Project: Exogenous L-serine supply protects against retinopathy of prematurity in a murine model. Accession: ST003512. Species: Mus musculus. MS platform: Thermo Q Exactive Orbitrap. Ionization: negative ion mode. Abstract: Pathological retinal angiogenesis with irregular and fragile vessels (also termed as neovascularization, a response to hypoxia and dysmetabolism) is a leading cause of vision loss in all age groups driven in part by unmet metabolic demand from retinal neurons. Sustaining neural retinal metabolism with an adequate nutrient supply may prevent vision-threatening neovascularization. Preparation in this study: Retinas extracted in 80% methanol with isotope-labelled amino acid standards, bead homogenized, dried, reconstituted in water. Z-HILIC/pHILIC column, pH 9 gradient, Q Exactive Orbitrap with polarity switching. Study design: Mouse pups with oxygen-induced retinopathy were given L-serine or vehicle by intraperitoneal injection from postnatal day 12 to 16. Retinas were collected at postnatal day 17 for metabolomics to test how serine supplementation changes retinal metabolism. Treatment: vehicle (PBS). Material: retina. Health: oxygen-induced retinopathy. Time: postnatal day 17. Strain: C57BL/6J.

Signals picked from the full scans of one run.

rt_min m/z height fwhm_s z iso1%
14.81 196.893 2.2e4 14 - -
14.81 330.900 1.5e4 60 - -
14.83 231.030 8.8e4 7 2 14
14.83 269.517 8.3e4 8 - -
14.83 260.512 5.1e4 8 - -
14.83 484.047 4.4e4 8 1 19
14.83 522.032 2.2e4 8 - -
14.83 208.533 2.1e4 8 - -
14.83 267.037 1.2e4 7 - -
14.86 308.506 2.2e4 10 2 24
14.86 356.386 1.9e4 11 3 48
14.86 382.099 1.9e4 8 - -
14.86 546.074 1.9e4 12 2 41
14.88 240.869 2.8e4 11 - -
14.88 238.869 2.1e4 10 - -
14.88 237.870 1.8e4 10 - -
14.88 234.871 1.7e4 11 - -
14.93 665.213 3.3e4 11 1 29
14.95 126.904 9.2e4 93 - -
14.95 338.987 2.0e4 17 - -
14.97 79.956 3.4e4 11 - -
14.97 113.935 2.8e4 8 - -
15.02 131.035 3.0e4 11 - -
15.02 112.957 1.2e4 10 - -
15.09 273.882 1.5e4 72 - -
15.09 196.908 1.3e4 71 - -
15.11 156.941 1.5e4 4 - -
15.14 256.894 1.2e4 43 - -
15.18 209.008 4.5e4 9 - -
15.18 165.018 4.3e4 24 1 10
15.18 94.962 2.6e4 39 - -
15.18 172.915 1.4e4 22 - -
15.21 155.945 5.5e4 28 - -
15.23 196.927 1.6e4 58 - -
15.23 203.102 1.4e4 10 - -
15.23 336.897 1.4e4 39 - -
15.23 513.164 1.3e4 32 1 41
15.23 210.912 1.2e4 38 - -
15.26 237.906 3.4e4 18 - -
15.26 235.952 1.7e4 35 - -
15.26 174.039 1.3e4 10 - -
15.26 297.971 1.3e4 29 - -
15.28 368.998 2.3e4 11 - -
15.30 196.975 3.4e4 8 - -
15.30 94.996 2.8e4 15 - -
15.30 196.901 2.0e4 72 - -
15.32 222.913 1.2e4 43 - -
15.35 521.982 3.3e4 17 - -
15.35 168.947 1.3e4 49 - -
15.37 135.028 2.2e4 107 - -
15.39 134.972 2.2e4 36 - -
15.39 221.029 1.7e4 35 - -
15.39 196.927 1.5e4 8 - -
15.42 310.901 3.5e4 29 - -
15.42 156.943 3.4e4 32 - -
15.42 233.923 2.3e4 31 - -
15.42 183.998 1.8e4 87 - -
15.42 499.148 1.8e4 31 1 24
15.42 204.912 1.3e4 39 - -
15.46 174.953 7.7e4 35 - -
15.46 155.945 6.1e4 8 - -
15.46 292.890 5.4e4 31 - -
15.46 194.938 5.0e4 43 - -
15.46 166.053 3.2e4 110 - -
15.46 178.982 1.9e4 36 - -
15.46 485.132 1.7e4 60 - -
15.46 208.933 1.6e4 32 - -
15.46 244.960 1.4e4 31 - -
15.49 195.049 4.5e4 95 - -
15.49 256.960 1.8e4 31 - -
15.49 139.006 1.4e4 33 - -
15.49 234.920 1.4e4 31 - -
15.49 162.959 1.4e4 36 - -
15.49 197.992 1.3e4 42 - -
15.51 172.916 1.2e4 8 - -
15.53 286.056 3.9e4 5 - -
15.53 304.066 2.2e4 5 - -
15.53 462.002 1.3e4 18 - -
15.55 190.970 1.6e4 22 - -
15.58 441.983 4.0e4 10 - -
15.58 424.035 3.5e4 10 - -
15.58 502.012 2.9e4 12 - -
15.58 685.094 2.2e4 12 - -
15.58 294.992 2.0e4 18 - -
15.58 328.047 1.9e4 8 - -
15.58 198.039 1.8e4 10 - -
15.58 646.253 1.6e4 10 1 43
15.58 402.983 1.4e4 12 - -
15.58 359.020 1.2e4 12 - -
15.60 380.028 1.0e5 10 1 8
15.60 146.044 7.1e4 10 - -
15.60 362.017 6.3e4 12 - -
15.60 173.008 4.7e4 16 - -
15.60 358.008 3.7e4 12 1 14
15.60 679.086 2.3e4 8 1 22
15.60 137.531 2.3e4 8 - -
15.60 342.012 2.2e4 8 - -
15.60 398.038 2.2e4 9 - -
15.60 632.237 2.1e4 9 1 28
15.60 418.038 2.0e4 10 - -
15.60 417.992 1.9e4 9 - -
15.60 418.028 1.9e4 8 - -
15.60 258.061 1.5e4 12 - -
15.60 660.268 1.5e4 8 - -
15.60 118.917 1.5e4 61 - -
15.60 679.075 1.3e4 8 - -
15.60 134.054 1.2e4 10 - -
15.64 128.526 6.0e4 8 - -
15.64 302.142 1.6e4 7 - -
15.64 78.392 1.4e4 10 - -
15.68 358.017 6.8e4 14 - -
15.68 320.162 5.3e4 12 1 13
15.68 364.025 3.9e4 16 - -
15.68 350.025 1.6e4 12 - -
15.70 338.987 3.9e4 11 - -
15.70 440.019 2.1e4 14 - -
15.70 379.999 1.8e4 16 - -
15.70 191.065 1.6e4 14 - -
15.70 274.140 1.5e4 12 - -
15.70 379.990 1.4e4 16 - -
15.77 174.945 9.9e4 23 - -
15.77 147.028 3.6e4 136 - -
15.77 312.890 1.4e4 32 - -
15.79 133.990 2.0e4 67 - -
15.82 196.927 1.7e4 11 - -
15.82 132.029 1.2e4 41 - -
15.84 145.050 1.6e4 29 - -
15.84 154.061 1.6e4 52 - -
15.84 118.049 1.5e4 51 - -
15.91 272.882 5.3e4 45 - -
15.91 94.996 2.6e4 12 - -
15.91 296.007 2.2e4 51 - -
15.91 172.915 1.7e4 15 - -
15.93 156.943 3.3e4 18 - -
15.93 183.998 1.7e4 51 - -
15.98 120.019 2.7e4 144 - -
16.00 235.952 1.9e4 50 - -
16.02 156.943 3.6e4 14 - -
16.05 184.993 1.2e4 53 - -
16.07 208.933 1.9e4 50 - -
16.11 167.982 1.8e4 54 - -
16.16 256.894 1.2e4 50 - -
16.18 174.961 2.3e4 46 - -
16.18 131.035 1.6e4 28 - -
16.21 204.912 1.7e4 51 - -
16.23 155.945 8.5e4 50 1 13
16.23 134.972 3.0e4 53 - -
16.25 188.964 1.4e4 53 - -
16.25 176.928 1.2e4 51 - -
16.28 172.915 1.9e4 14 - -
16.28 313.930 1.3e4 47 - -
16.30 156.953 1.3e4 50 - -
16.30 136.935 1.3e4 48 - -
16.30 188.938 1.2e4 44 - -
16.35 221.029 2.5e4 50 - -
16.35 197.992 2.1e4 50 - -
16.35 210.912 1.7e4 54 - -
16.35 234.931 1.5e4 47 - -
16.35 334.937 1.3e4 39 - -
16.37 162.959 1.8e4 48 - -
16.37 294.887 1.5e4 43 - -
16.37 311.900 1.5e4 40 - -
16.37 304.927 1.4e4 44 - -
16.39 94.962 2.9e4 15 - -
16.39 370.867 1.5e4 48 - -
16.41 310.901 6.3e4 47 - -
16.41 222.913 1.7e4 44 - -
16.41 244.960 1.7e4 48 - -
16.41 198.990 1.5e4 47 - -
16.44 292.890 9.1e4 47 - -
16.44 194.938 7.6e4 51 - -
16.44 233.923 4.0e4 48 1 13
16.44 120.019 2.8e4 47 - -
16.44 256.960 2.6e4 48 - -
16.44 228.914 1.6e4 48 - -
16.46 166.053 3.4e4 57 - -
16.46 94.963 2.6e4 25 - -
16.48 156.943 5.0e4 28 - -
16.48 94.996 2.6e4 25 - -
16.48 178.982 2.6e4 51 - -
16.48 293.890 2.0e4 44 - -
16.48 172.999 1.4e4 46 - -
16.51 234.920 2.8e4 44 - -
16.53 94.962 3.0e4 12 - -
16.58 302.050 4.7e4 8 - -
16.60 320.061 7.7e4 26 1 13
16.60 88.987 1.8e4 29 - -
16.60 240.050 1.3e4 7 - -
16.62 340.202 6.5e4 36 - -
16.62 298.828 4.1e4 25 - -
16.62 314.017 3.7e4 30 - -
16.62 327.179 2.4e4 36 - -
16.62 98.955 2.3e4 18 - -
16.62 378.842 1.7e4 29 - -
16.62 456.819 1.6e4 26 - -
16.62 380.831 1.3e4 32 - -
16.62 176.934 1.3e4 12 - -
16.65 326.186 8.3e4 36 1 10
16.65 282.854 7.3e4 26 - -
16.65 294.992 3.1e4 19 - -
16.65 196.893 2.8e4 21 - -
16.65 420.841 2.3e4 11 - -
16.65 173.008 2.0e4 27 - -
16.65 341.194 1.7e4 32 - -
16.67 276.846 9.6e4 19 - -
16.67 500.771 5.6e4 11 - -
16.67 137.939 3.3e4 19 - -
16.67 209.029 2.8e4 26 - -
16.67 522.753 2.6e4 13 - -
16.67 318.865 2.1e4 11 - -
16.67 82.953 2.0e4 442 - -
16.67 318.872 2.0e4 9 - -
16.67 426.940 1.7e4 8 - -
16.67 396.834 1.5e4 13 - -
16.67 516.746 1.3e4 13 - -
16.67 207.011 1.2e4 85 - -
16.69 478.789 1.0e5 11 - -
16.69 174.936 8.3e4 15 - -
16.69 268.855 5.1e4 16 - -
16.69 257.864 4.9e4 14 - -
16.69 298.023 3.6e4 87 - -
16.69 317.867 3.4e4 9 - -
16.69 279.846 3.1e4 16 1 22
16.69 274.871 2.3e4 15 - -
16.69 139.006 2.2e4 44 - -
16.69 265.147 2.1e4 33 - -
16.69 146.920 2.0e4 12 - -
16.71 238.825 7.2e4 7 - -
16.71 472.822 2.6e4 13 - -
16.71 287.833 1.4e4 18 - -
16.71 342.864 1.3e4 11 - -
16.71 374.814 1.2e4 22 - -
16.71 274.952 1.2e4 13 - -
16.74 135.944 7.2e4 20 - -
16.74 238.958 6.7e4 8 - -
16.74 165.039 4.0e4 27 - -
16.74 276.838 3.7e4 19 - -
16.74 80.964 3.3e4 141 - -
16.74 358.849 2.6e4 21 - -
16.74 271.863 2.3e4 19 - -
16.76 254.912 2.8e4 22 - -
16.76 133.990 2.0e4 8 - -
16.80 252.913 3.1e4 19 - -
16.80 313.163 2.4e4 34 - -
16.80 193.022 2.1e4 30 - -
16.80 253.923 2.0e4 15 1 21
16.80 236.901 2.0e4 21 - -
16.80 314.879 1.9e4 21 - -
16.80 270.924 1.7e4 11 - -
16.80 112.039 1.5e4 33 - -
16.80 338.886 1.4e4 15 - -
16.80 176.935 1.3e4 16 - -
16.80 190.970 1.2e4 30 - -
16.80 246.949 1.2e4 18 - -
16.82 312.890 7.9e4 15 - -
16.82 273.890 3.0e4 41 - -
16.82 235.912 2.5e4 26 1 22
16.82 175.945 1.9e4 26 - -
16.82 316.033 1.8e4 21 - -
16.82 236.909 1.5e4 18 - -
16.82 348.911 1.4e4 14 - -
16.82 191.067 1.2e4 12 - -
16.82 198.982 1.2e4 15 - -
16.85 330.900 4.1e4 18 1 18
16.85 294.879 1.7e4 16 - -
16.85 176.942 1.4e4 16 - -
16.85 254.920 1.3e4 15 - -
16.85 471.117 1.3e4 43 - -
16.85 258.949 1.3e4 16 - -
16.89 236.987 1.2e4 26 - -
16.92 499.148 3.5e4 47 1 25
16.94 485.133 3.6e4 56 1 20
16.94 513.164 2.7e4 41 - -
16.94 172.915 1.3e4 14 - -
16.96 208.933 2.1e4 73 - -
16.99 336.897 2.8e4 45 - -
17.03 94.996 2.9e4 23 - -
17.08 317.873 2.5e4 12 - -
17.08 172.997 1.3e4 11 - -
17.12 145.050 2.1e4 14 - -
17.15 214.831 1.9e4 173 - -
17.17 123.901 9.1e4 39 - -
17.17 320.061 7.2e4 5 - -
17.17 146.044 4.8e4 5 - -
17.17 302.051 3.3e4 5 - -
17.17 126.002 2.1e4 5 - -
17.17 297.971 2.0e4 5 - -
17.17 179.055 1.7e4 7 - -
17.17 132.029 1.7e4 7 - -
17.17 145.060 1.6e4 8 - -
17.17 375.949 1.6e4 8 - -
17.17 140.010 1.5e4 7 - -
17.17 79.956 1.5e4 5 - -
17.19 94.996 2.7e4 8 - -
17.19 172.998 1.3e4 8 - -
17.24 94.963 3.0e4 14 - -
17.26 145.051 1.6e4 14 - -
17.31 94.996 3.1e4 14 - -
17.31 131.035 1.9e4 13 - -
17.35 133.990 2.0e4 62 - -
17.38 120.019 2.9e4 28 - -
17.38 172.915 2.4e4 14 - -
17.40 127.896 1.4e4 122 - -
17.47 94.996 3.3e4 12 - -
17.52 94.963 2.9e4 10 - -
17.54 172.916 2.2e4 11 - -
17.54 183.999 1.5e4 73 - -
17.56 203.833 2.7e4 98 - -
17.63 94.996 3.3e4 8 - -
17.63 172.997 1.8e4 18 - -
17.65 212.833 2.2e4 174 - -
17.65 334.937 1.4e4 136 - -
17.68 313.930 1.5e4 59 - -
17.70 94.962 3.1e4 15 - -
17.70 198.864 2.2e4 148 - -
17.75 136.935 1.6e4 41 - -
17.79 293.890 2.6e4 51 - -
17.86 304.927 1.7e4 69 - -
17.88 172.916 2.5e4 19 - -
17.91 94.963 3.3e4 12 - -
17.91 370.867 2.0e4 63 - -
17.93 310.901 8.1e4 65 - -
17.95 94.996 3.3e4 17 - -
17.95 172.998 1.8e4 17 - -
17.95 294.887 1.7e4 59 - -
17.95 311.900 1.6e4 70 - -
18.04 234.920 3.7e4 270 - -
18.04 125.898 2.1e4 154 - -
18.07 172.915 2.6e4 13 - -
18.07 205.831 2.5e4 94 - -
18.07 147.028 2.4e4 9 - -
18.09 154.911 1.2e4 35 - -
18.11 329.029 3.6e4 9 - -
18.11 142.015 1.2e4 9 - -
18.11 164.010 1.2e4 12 - -
18.13 256.960 3.7e4 273 - -
18.15 198.863 1.9e4 41 - -
18.20 120.015 5.1e4 634 - -
18.20 125.899 3.7e4 201 - -
18.20 154.061 2.3e4 36 - -
18.22 196.865 9.3e4 196 - -
18.22 78.958 9.0e4 161 - -
18.22 77.968 4.6e4 294 - -
18.22 187.107 2.5e4 32 - -
18.22 172.997 2.0e4 25 - -
18.22 184.993 1.8e4 216 - -
18.22 144.974 1.3e4 14 - -
18.24 167.982 2.9e4 245 - -
18.24 147.028 2.6e4 15 - -
18.24 118.050 2.2e4 32 - -
18.24 132.866 1.2e4 83 - -
18.26 123.901 9.1e4 37 - -
18.26 221.029 5.8e4 58 - -
18.26 174.961 3.2e4 266 - -
18.26 94.963 3.1e4 13 - -
18.26 163.061 2.2e4 45 - -
18.26 145.050 2.2e4 40 - -
18.26 137.026 2.2e4 266 - -
18.28 120.019 3.3e4 63 - -
18.30 94.996 3.8e4 21 - -
18.30 136.935 1.8e4 90 - -
18.30 263.096 1.4e4 26 - -
18.32 195.050 7.8e4 136 - -
18.32 449.104 4.4e4 9 1 21
18.32 135.028 2.7e4 140 - -
18.32 198.990 2.6e4 63 - -
18.32 168.979 2.0e4 226 - -
18.32 133.990 1.9e4 113 - -
18.32 197.996 1.2e4 66 - -
18.35 178.982 4.7e4 90 1 5
18.41 172.998 2.1e4 8 - -
18.41 148.972 1.8e4 88 - -
18.43 94.996 3.8e4 22 - -
18.43 197.992 3.5e4 100 - -
18.45 156.943 7.2e4 135 - -
18.45 244.960 2.5e4 277 - -
18.47 96.968 9.6e4 12 - -
18.47 94.962 3.9e4 13 - -
18.47 147.028 2.3e4 9 - -
18.54 126.969 2.4e4 293 - -
18.58 131.035 2.9e4 59 - -
18.67 96.968 9.8e4 148 - -
18.69 120.019 3.2e4 75 - -
18.78 94.996 3.6e4 8 - -
18.78 340.839 1.2e4 12 - -
18.80 318.857 6.6e4 12 - -
18.82 124.006 6.0e4 22 - -
18.87 176.928 1.5e4 135 - -
18.98 197.902 1.4e4 57 - -
19.00 118.917 3.4e4 36 - -
19.07 99.924 5.3e4 28 - -
19.07 94.963 3.2e4 18 - -
19.07 172.915 2.6e4 9 - -
19.07 110.035 1.7e4 205 - -
19.07 108.019 1.2e4 18 - -
19.14 94.996 3.4e4 12 - -
19.14 143.914 2.4e4 94 - -
19.14 85.998 1.3e4 40 - -
19.14 194.953 1.3e4 17 - -
19.16 313.930 1.5e4 184 - -
